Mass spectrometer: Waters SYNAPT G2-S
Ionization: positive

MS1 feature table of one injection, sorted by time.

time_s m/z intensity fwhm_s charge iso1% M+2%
389 1169.452 1.6e3 8 - - -
389 1097.794 1.6e3 7 - - -
389 1037.013 1.3e3 24 - - -
389 1170.474 1.0e3 9 - - -
389 301.071 9.3e2 7 - - -
390 1112.428 2.1e3 23 - - -
391 1182.083 6.3e3 4 - - -
391 1169.639 5.8e3 6 2 214 -
391 1169.322 4.5e3 7 - - -
391 269.080 4.4e3 4 - - -
391 1039.902 1.5e3 9 - - -
391 1102.013 9.6e2 8 - - -
392 480.277 1.1e3 6 - - -
393 462.267 2.3e3 7 - - -
393 933.113 1.3e3 9 - - -
393 1170.892 1.2e3 11 - - -
394 1170.277 4.9e3 6 - - -
395 1097.774 6.1e3 7 - - -
395 1097.422 6.0e3 5 - - -
395 1100.075 5.3e3 3 3 226 -
395 1101.186 5.1e3 7 - - -
395 1112.560 2.9e3 7 - - -
395 936.364 1.4e3 29 - - -
395 1040.016 1.1e3 12 - - -
396 985.324 1.2e3 7 - - -
396 1166.417 1.1e3 9 - - -
397 1169.466 1.8e3 11 - - -
398 1166.462 2.1e3 24 - - -
399 1168.888 6.3e3 7 - - -
399 1170.519 5.6e3 5 - - -
399 1169.330 5.1e3 4 - - -
399 1101.195 2.0e3 12 - - -
399 1040.618 1.9e3 12 - - -
399 1036.675 1.5e3 6 - - -
399 985.010 1.3e3 10 - - -
399 984.695 9.8e2 16 - - -
399 1101.957 9.6e2 10 - - -
399 1050.519 7.3e2 29 - - -
400 1112.197 6.5e3 6 - - -
400 982.330 1.9e3 9 - - -
400 1036.734 1.8e3 11 - - -
400 1166.706 1.0e3 8 - - -
401 1100.727 6.6e3 6 1 85 -
401 1100.670 5.9e3 10 - - -
401 1097.431 4.2e3 5 - - -
401 1169.955 1.7e3 15 - - -
401 936.260 1.4e3 18 - - -
402 1040.178 2.4e3 9 - - -
402 985.644 1.7e3 10 - - -
402 985.908 1.3e3 19 - - -
402 1100.834 1.3e3 23 - - -
402 1181.522 9.8e2 28 - - -
403 1036.570 6.3e3 6 - - -
403 1040.398 5.3e3 5 - - -
403 1169.576 8.7e2 8 - - -
403 1050.201 6.2e2 11 - - -
405 1036.956 2.4e3 7 - - -
405 1100.541 2.0e3 8 - - -
405 1101.249 1.9e3 10 - - -
405 1100.603 1.6e3 12 - - -
405 982.165 1.4e3 14 - - -
405 1039.287 1.3e3 8 3 134 -
405 1040.451 1.1e3 15 - - -
405 1169.819 9.9e2 7 - - -
405 1102.012 7.4e2 10 - - -
406 933.266 9.0e2 6 - - -
406 1112.658 7.6e2 11 - - -
407 1170.404 1.9e3 9 - - -
407 1050.413 1.2e3 9 - - -
407 1166.351 1.1e3 9 - - -
407 237.148 1.0e3 12 - - -
408 1040.122 1.4e3 6 - - -
408 1101.436 1.4e3 5 - - -
408 1036.632 1.3e3 5 - - -
408 984.746 7.9e2 12 - - -
408 1100.248 6.0e2 16 - - -
409 1100.721 2.2e3 4 - - -
410 1100.304 1.3e3 8 - - -
410 1040.464 1.3e3 26 - - -
410 144.992 8.5e2 21 - - -
410 1040.013 7.7e2 6 3 220 -
410 1177.080 7.4e2 6 - - -
411 982.178 1.0e3 12 - - -
411 995.339 9.3e2 15 - - -
411 1112.489 9.1e2 15 - - -
411 1169.951 8.3e2 5 - - -
412 1112.078 4.3e3 7 - - -
412 1170.213 2.0e3 6 - - -
412 1170.643 1.4e3 16 - - -
412 985.598 1.3e3 19 - - -
412 352.246 9.7e2 16 - - -
412 1098.128 4.9e2 12 - - -
413 1112.252 1.4e3 6 - - -
413 1101.777 1.2e3 13 - - -
413 1100.428 8.1e2 13 - - -
414 1040.418 1.1e3 6 - - -
414 982.272 9.7e2 5 - - -
415 984.850 1.7e3 6 - - -
416 1100.949 1.1e3 8 - - -
416 1039.344 5.9e2 4 3 163 -
416 1182.105 5.5e2 7 - - -
418 1181.586 1.2e3 11 - - -
418 1170.772 8.2e2 9 - - -
418 1170.145 7.3e2 16 - - -
419 1169.890 3.8e3 7 - - -
419 1039.298 9.0e2 6 - - -
419 1180.469 8.2e2 7 - - -
420 332.152 1.2e3 6 - - -
420 1109.318 5.9e2 13 - - -
420 308.207 4.9e2 18 - - -
421 1166.442 1.5e3 8 - - -
421 1097.727 1.1e3 11 - - -
421 1170.011 9.3e2 12 - - -
421 1182.079 8.6e2 11 - - -
421 1040.249 8.2e2 12 - - -
421 285.075 7.5e2 7 - - -
421 1050.352 7.4e2 10 - - -
421 350.230 6.6e2 9 - - -
421 1168.709 4.6e2 9 - - -
422 1100.411 4.2e2 14 - - -
422 125.986 4.0e2 8 - - -
423 1170.391 1.0e3 9 - - -
424 1040.185 8.7e2 21 - - -
425 1181.642 7.2e2 7 - - -
426 1112.603 1.0e3 10 - - -
426 323.182 4.3e2 8 - - -
427 1040.619 3.9e2 7 - - -
427 1165.847 3.5e2 8 - - -
430 1040.233 6.9e2 14 - - -
430 1169.030 3.8e2 7 - - -
430 1101.307 3.3e2 17 - - -
431 1170.694 5.1e2 8 - - -
432 1182.022 8.1e2 12 - - -
432 1036.840 5.3e2 11 - - -
432 1169.635 4.8e2 12 - - -
432 439.206 4.7e2 6 - - -
433 423.235 8.3e2 6 - - -
435 464.282 9.6e2 8 - - -
437 384.115 1.0e3 8 - - -
437 293.171 3.4e2 5 - - -
438 179.143 2.7e3 8 1 12 -
438 368.150 1.3e3 9 1 21 -
438 390.131 4.4e2 10 - - -
438 373.142 4.0e2 16 - - -
440 336.251 1.0e3 9 - - -
440 357.207 7.7e2 8 - - -
440 352.225 3.9e2 11 - - -
442 338.266 4.0e3 5 - - -
444 119.085 2.5e3 5 - - -
444 279.231 5.8e2 6 - - -
447 348.325 4.8e2 4 - - -
447 298.110 4.1e2 11 - - -
448 350.254 1.1e3 27 - - -
450 329.316 2.4e3 3 - - -
450 337.236 8.4e2 7 - - -
450 186.185 3.8e2 8 - - -
451 393.307 9.1e2 7 - - -
451 334.235 8.0e2 12 - - -
452 353.208 3.9e2 7 - - -
454 149.060 2.3e3 4 - - -
454 346.310 8.6e2 6 - - -
454 323.159 5.9e2 4 - - -
454 357.168 4.2e2 7 - - -
454 351.256 3.5e2 12 - - -
454 292.223 3.3e2 6 - - -
456 307.188 1.7e3 9 - - -
458 359.240 2.7e3 3 - - -
458 375.214 1.6e3 3 - - -
458 337.257 5.7e2 4 - - -
460 972.481 4.6e2 6 - - -
460 228.269 4.3e2 10 - - -
462 374.326 2.1e3 4 - - -
463 320.257 8.1e2 10 - - -
463 280.264 5.6e2 7 - - -
463 293.211 5.1e2 10 - - -
463 277.216 3.6e2 7 - - -
464 273.108 6.6e2 5 - - -
464 242.284 5.5e2 4 - - -
464 732.544 5.4e2 4 - - -
464 295.228 3.4e2 9 - - -
465 334.235 1.4e3 10 1 20 -
466 823.315 3.0e3 3 1 48 -
466 839.288 2.8e3 3 1 37 -
466 818.358 2.2e3 6 1 45 17
470 329.210 4.4e2 5 - - -
470 321.203 3.5e2 6 - - -
471 454.352 9.3e2 6 1 23 -
473 974.490 3.8e2 13 1 47 -
474 413.135 5.3e2 33 - - -
475 318.240 1.8e3 9 - - -
475 314.284 1.4e3 3 - - -
475 334.214 5.3e2 9 - - -
475 296.256 4.6e2 9 - - -
476 337.274 5.5e2 5 - - -
477 289.154 2.5e3 3 - - -
477 347.125 1.0e3 8 - - -
477 790.583 6.6e2 4 - - -
478 374.342 4.6e2 7 - - -
479 365.136 2.1e3 6 - - -
479 279.231 5.0e2 4 - - -
479 263.198 4.3e2 4 - - -
479 241.215 3.4e2 8 - - -
480 468.369 7.1e2 6 - - -
481 212.237 9.9e2 9 - - -
481 119.086 5.9e2 4 - - -
482 397.162 4.1e2 13 - - -
483 296.295 3.0e3 4 - - -
483 139.989 3.4e2 5 - - -
484 496.339 5.4e3 7 - - -
484 415.368 5.2e2 5 - - -
486 357.170 7.7e2 5 - - -
486 653.404 6.1e2 5 - - -
486 325.211 5.1e2 5 - - -
486 810.425 4.9e2 7 - - -
486 479.273 4.5e2 7 - - -
486 675.415 4.3e2 5 - - -
487 381.110 2.7e3 6 1 27 11
487 335.219 1.2e3 8 1 24 -
487 163.076 8.9e2 6 - - -
487 105.034 6.8e2 6 - - -
487 666.386 5.4e2 9 - - -
487 622.359 4.5e2 3 - - -
487 334.209 3.3e2 6 - - -
488 240.269 6.5e3 3 - - -
488 283.263 3.2e3 4 1 12 -
488 616.461 1.9e3 3 - - -
488 269.209 1.4e3 4 - - -
488 561.231 7.7e2 5 - - -
488 351.194 6.0e2 8 - - -
489 484.384 4.3e3 3 - - -
489 528.410 4.1e3 4 - - -
489 572.435 2.5e3 3 - - -
489 513.378 5.8e2 8 - - -
489 543.335 3.8e2 6 2 57 -
490 379.305 4.5e3 3 - - -
490 440.357 4.1e3 3 - - -
490 335.279 3.2e3 3 - - -
490 286.310 2.8e3 4 - - -
490 423.332 2.6e3 6 - - -
490 429.281 1.6e3 6 1 26 -
490 812.442 1.6e3 46 1 25 -
490 820.562 1.5e3 7 1 32 -
490 439.205 9.6e2 5 - - -
490 864.587 6.8e2 7 1 52 -
490 133.086 4.8e2 8 - - -
490 671.454 4.8e2 10 - - -
490 195.122 4.2e2 6 - - -
490 281.246 3.7e2 4 - - -
490 753.432 3.5e2 11 1 55 -
490 177.113 3.5e2 7 - - -
491 732.510 5.3e3 7 1 36 9
491 776.535 2.9e3 6 1 36 9
491 489.282 2.7e3 4 1 22 -
491 665.386 1.4e3 7 - - -
491 451.326 1.3e3 4 1 18 -
491 467.226 1.1e3 4 - - -
491 649.413 9.8e2 8 1 44 -
491 709.413 8.6e2 5 1 46 17
491 445.258 7.9e2 4 - - -
491 225.112 7.7e2 4 - - -
491 468.353 5.6e2 5 - - -
491 753.441 5.4e2 8 1 36 -
491 693.440 4.4e2 7 1 55 -
492 227.201 6.7e3 8 1 17 -
492 395.204 1.7e3 5 - - -
492 522.355 1.1e3 4 - - -
492 341.317 5.6e2 4 - - -
492 792.599 5.6e2 11 - - -
492 361.235 5.2e2 5 - - -
492 715.485 4.6e2 10 - - -
493 495.352 5.6e3 5 - - -
493 539.378 4.8e3 5 1 32 4
493 533.308 4.6e3 4 1 23 10
493 372.347 4.3e3 3 1 27 -
493 583.404 3.4e3 7 1 41 6
493 577.334 3.3e3 5 1 35 -
493 512.379 3.1e3 9 1 22 -
493 605.385 2.4e3 6 1 32 -
493 621.360 2.3e3 6 1 27 19
493 627.430 1.5e3 8 1 34 -
493 400.342 1.5e3 6 - - -
493 277.215 9.5e2 6 - - -
493 345.263 4.1e2 7 - - -
494 561.361 5.2e3 5 1 34 7
494 606.388 7.8e2 8 - - -
495 962.412 5.8e2 5 - - -
496 304.300 1.2e3 5 1 26 -
496 428.373 8.6e2 8 - - -
497 401.238 3.8e2 31 - - -
498 320.256 1.1e3 6 - - -
498 813.445 6.5e2 15 1 40 -
498 336.229 3.9e2 7 - - -
500 416.372 2.2e3 5 1 16 -
500 504.342 1.3e3 5 - - -
502 358.367 2.8e3 4 - - -
502 485.393 4.2e2 7 - - -
502 402.356 3.8e2 19 - - -
502 413.268 3.2e2 6 - - -
503 240.269 8.1e2 5 - - -
503 394.234 4.1e2 5 - - -
504 369.383 9.4e2 3 - - -
504 793.596 6.2e2 8 - - -
504 645.464 6.1e2 8 - - -
504 314.344 5.2e2 6 - - -
504 349.234 3.7e2 9 - - -
505 614.446 2.3e3 4 1 40 -
505 570.413 6.7e2 5 - - -
506 526.394 2.2e3 3 - - -
506 630.479 4.1e2 3 - - -
506 600.467 3.6e2 5 - - -
507 355.246 2.5e3 3 - - -
507 438.341 1.0e3 3 - - -
507 542.426 7.8e2 5 - - -
507 483.369 7.2e2 4 - - -
507 766.526 6.7e2 7 1 31 -
507 465.343 4.9e2 5 - - -
507 439.351 4.4e2 6 - - -
507 399.277 3.5e2 7 - - -
507 672.453 3.4e2 8 - - -
508 575.101 2.8e3 3 - - -
508 283.224 2.4e3 4 - - -
508 228.232 1.9e3 4 - - -
508 722.503 1.2e3 4 - - -
508 614.058 1.1e3 5 - - -
508 556.441 6.1e2 9 - - -
508 584.401 3.7e2 9 - - -
508 730.494 3.4e2 6 - - -
509 678.477 1.7e3 4 1 44 -
509 327.252 5.7e2 6 - - -
509 686.470 4.1e2 5 - - -
509 730.485 3.2e2 8 - - -
510 634.452 2.5e3 4 1 38 -
510 642.442 5.8e2 6 - - -
510 291.229 4.8e2 9 - - -
510 354.282 4.5e2 9 - - -
511 546.399 3.9e3 4 1 28 -
511 590.425 3.2e3 4 1 38 -
511 313.214 1.4e3 6 - - -
511 529.376 5.1e2 6 - - -
511 329.187 5.0e2 4 - - -
511 598.412 4.3e2 5 - - -
511 506.315 3.3e2 29 - - -
512 331.224 2.4e3 4 - - -
512 502.374 2.4e3 4 1 29 -
512 311.295 1.6e3 4 - - -
512 458.346 1.4e3 4 - - -
512 441.319 9.1e2 4 - - -
512 397.294 8.7e2 4 - - -
512 271.153 7.0e2 5 - - -
512 485.347 6.5e2 4 - - -
512 391.223 6.3e2 4 - - -
512 347.197 5.8e2 6 - - -
512 376.254 4.2e2 4 - - -
513 375.250 8.9e2 6 - - -
513 227.129 4.2e2 9 - - -
513 419.272 3.3e2 7 - - -
514 566.381 4.4e3 8 1 30 6
514 588.363 4.4e2 6 - - -
514 810.427 3.6e2 10 - - -
514 370.352 3.5e2 6 - - -
515 428.373 9.8e2 5 - - -
515 369.349 7.0e2 8 - - -
516 400.378 3.1e3 5 - - -
516 309.204 1.2e3 5 - - -
516 533.311 3.6e2 12 - - -
518 350.266 1.4e3 8 - - -
518 363.250 1.2e3 8 - - -
518 379.224 9.2e2 6 - - -
518 326.379 7.5e2 8 - - -
518 556.410 7.4e2 6 - - -
518 485.356 5.7e2 6 - - -
518 644.494 4.3e2 6 - - -
519 598.628 7.4e2 20 - - -
519 600.472 5.5e2 14 - - -
519 415.189 3.2e2 9 - - -
520 820.594 7.8e2 7 - - -
520 820.611 5.2e2 8 - - -
520 512.382 3.6e2 8 - - -
521 297.239 3.1e3 5 - - -
521 732.547 1.3e3 8 1 68 -
521 383.362 6.8e2 8 - - -
521 813.453 4.0e2 14 1 55 -
521 669.502 3.9e2 5 1 41 -
522 732.544 2.3e3 7 1 38 -
522 228.232 1.0e3 5 - - -
522 790.588 3.4e2 10 - - -
523 688.518 2.4e3 4 - - -
523 645.497 1.5e3 5 - - -
523 614.482 1.2e3 11 1 52 -
523 645.459 5.1e2 5 1 42 -
523 399.214 3.2e2 20 - - -
524 526.395 4.3e2 4 - - -
524 602.430 3.6e2 9 - - -
524 509.402 3.5e2 14 - - -
525 495.390 1.8e3 3 - - -
525 672.524 1.2e3 5 1 36 -
525 571.459 6.1e2 9 - - -
525 577.336 4.4e2 16 1 32 -
525 333.300 4.1e2 7 - - -
525 363.153 3.7e2 3 - - -
